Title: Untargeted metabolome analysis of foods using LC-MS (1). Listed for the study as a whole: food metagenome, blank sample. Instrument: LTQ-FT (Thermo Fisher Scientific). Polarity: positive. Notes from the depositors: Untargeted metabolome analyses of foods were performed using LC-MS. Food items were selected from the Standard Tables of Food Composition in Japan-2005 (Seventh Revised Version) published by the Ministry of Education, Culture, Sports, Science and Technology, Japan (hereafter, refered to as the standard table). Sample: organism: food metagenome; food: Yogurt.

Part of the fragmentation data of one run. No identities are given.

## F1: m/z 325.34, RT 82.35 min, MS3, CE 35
Main peaks [>20%] | 247.226	307.278
Other peaks [<20%] | 109.055	131.100	144.969	146.854	162.933	171.051	184.991	249.416

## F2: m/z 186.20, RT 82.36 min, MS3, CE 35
Main peaks [>20%] | 56.689	71.038	84.573

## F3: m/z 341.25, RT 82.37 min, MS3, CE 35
Main peaks [>20%] | 323.328
Other peaks [<20%] | 217.204	247.034

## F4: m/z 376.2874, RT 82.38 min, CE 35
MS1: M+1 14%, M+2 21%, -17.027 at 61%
Main peaks [>20%] | 340.191	341.279	358.273	359.233
Other peaks [<20%] | 152.983	264.016	295.140	327.365

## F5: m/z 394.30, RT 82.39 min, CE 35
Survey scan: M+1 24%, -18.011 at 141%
Main peaks [>20%] | 317.137	338.239	341.675	348.311	358.382	376.277
Other peaks [<20%] | 185.002	271.009	273.051	377.217

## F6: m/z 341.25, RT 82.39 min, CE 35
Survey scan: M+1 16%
Main peaks [>20%] | 325.267
Other peaks [<20%] | 307.239

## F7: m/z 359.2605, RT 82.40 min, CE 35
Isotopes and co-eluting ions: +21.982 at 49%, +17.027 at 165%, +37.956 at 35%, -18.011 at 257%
Main peaks [>20%] | 251.227	341.271
Other peaks [<20%] | 265.332	323.403

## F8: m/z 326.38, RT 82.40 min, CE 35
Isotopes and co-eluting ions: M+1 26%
Main peaks [>20%] | 186.211
Other peaks [<20%] | 270.297

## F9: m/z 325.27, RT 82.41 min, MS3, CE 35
Main peaks [>20%] | 247.238	307.258
Other peaks [<20%] | 116.964	125.020	165.125	171.128	185.089	289.154	297.224

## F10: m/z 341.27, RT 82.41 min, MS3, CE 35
Main peaks [>20%] | 201.218	251.266	323.387
Other peaks [<20%] | 105.005	175.218	232.925	259.180	297.200	299.384	302.617

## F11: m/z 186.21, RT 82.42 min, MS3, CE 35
Main peaks [>20%] | 56.880	170.418
Other peaks [<20%] | 85.061

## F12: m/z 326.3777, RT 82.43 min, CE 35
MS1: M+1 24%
Main peaks [>20%] | 160.055	184.229	215.174	269.158	270.185	290.103	295.342	317.814
Other peaks [<20%] | 228.783	308.188

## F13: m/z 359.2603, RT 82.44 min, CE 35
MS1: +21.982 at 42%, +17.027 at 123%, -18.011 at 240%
Main peaks [>20%] | 341.196
Other peaks [<20%] | 255.117	265.136

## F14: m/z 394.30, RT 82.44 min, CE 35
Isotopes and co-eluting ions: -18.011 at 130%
Main peaks [>20%] | 227.240	323.275	341.221	376.181	377.144
Other peaks [<20%] | 153.000	240.090	336.076	348.403	353.364

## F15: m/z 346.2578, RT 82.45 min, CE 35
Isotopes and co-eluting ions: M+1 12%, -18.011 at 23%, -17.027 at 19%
Main peaks [>20%] | 275.148	279.342	328.388	329.256
Other peaks [<20%] | 177.041	193.081	223.196	241.159	293.105	310.202

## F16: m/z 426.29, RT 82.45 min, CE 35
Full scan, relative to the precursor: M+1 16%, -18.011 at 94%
Main peaks [>20%] | 390.774	408.141
Other peaks [<20%] | 121.024	173.066	236.032	326.132	385.352	393.455	399.323	407.335

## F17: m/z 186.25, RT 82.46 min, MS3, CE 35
Main peaks [>20%] | 130.195

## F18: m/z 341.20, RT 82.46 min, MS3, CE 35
Main peaks [>20%] | 173.070	233.233	251.339	323.425
Other peaks [<20%] | 120.821	161.298	187.270	247.429	273.248	305.403

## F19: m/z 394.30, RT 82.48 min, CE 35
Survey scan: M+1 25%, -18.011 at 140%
Main peaks [>20%] | 341.256	376.105	377.276
Other peaks [<20%] | 133.039	149.108	196.946	269.262	315.171	345.133	348.273

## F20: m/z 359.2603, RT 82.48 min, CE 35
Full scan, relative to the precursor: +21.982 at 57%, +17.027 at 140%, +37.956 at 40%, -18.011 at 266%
Main peaks [>20%] | 341.405
Other peaks [<20%] | 251.219	265.197	340.704

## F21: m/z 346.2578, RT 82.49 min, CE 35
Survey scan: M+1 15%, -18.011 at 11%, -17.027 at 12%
Main peaks [>20%] | 225.923	275.178	305.095	328.347	329.207
Other peaks [<20%] | 155.011	193.123	237.302	255.058	257.243

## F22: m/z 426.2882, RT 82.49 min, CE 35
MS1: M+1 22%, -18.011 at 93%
Main peaks [>20%] | 328.170	407.692	408.304
Other peaks [<20%] | 138.940	191.966	229.206	294.984	312.250	399.416	409.106

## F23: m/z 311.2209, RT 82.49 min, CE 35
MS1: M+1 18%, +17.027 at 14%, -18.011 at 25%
Main peaks [>20%] | 293.116
Other peaks [<20%] | 195.064	252.979	265.168	275.110

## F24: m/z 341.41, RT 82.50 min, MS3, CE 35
Main peaks [>20%] | 229.239	233.379	247.321	251.351	323.338
Other peaks [<20%] | 109.260	135.180	171.050	283.630	305.125

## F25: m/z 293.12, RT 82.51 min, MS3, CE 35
Main peaks [>20%] | 235.241	275.280
Other peaks [<20%] | 164.866	179.111	193.151	209.209	233.342	249.017	251.435	257.332

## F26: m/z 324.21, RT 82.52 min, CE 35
Main peaks [>20%] | 268.181

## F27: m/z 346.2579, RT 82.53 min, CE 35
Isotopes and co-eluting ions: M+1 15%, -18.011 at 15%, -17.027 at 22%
Main peaks [>20%] | 235.149	253.235	278.952	281.050	293.318	310.375	311.124	315.084	328.319	329.290

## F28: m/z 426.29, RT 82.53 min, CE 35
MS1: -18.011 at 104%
Main peaks [>20%] | 408.197	411.318
Other peaks [<20%] | 242.275	281.182	311.918	339.365	367.397	384.250	391.202	407.316

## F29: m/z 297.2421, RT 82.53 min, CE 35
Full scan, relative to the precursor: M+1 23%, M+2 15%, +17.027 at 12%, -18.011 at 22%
Main peaks [>20%] | 279.210
Other peaks [<20%] | 239.109

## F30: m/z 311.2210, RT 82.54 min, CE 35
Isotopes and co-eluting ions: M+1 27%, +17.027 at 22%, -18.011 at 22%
Main peaks [>20%] | 275.255	293.153
Other peaks [<20%] | 253.134	265.033	283.196
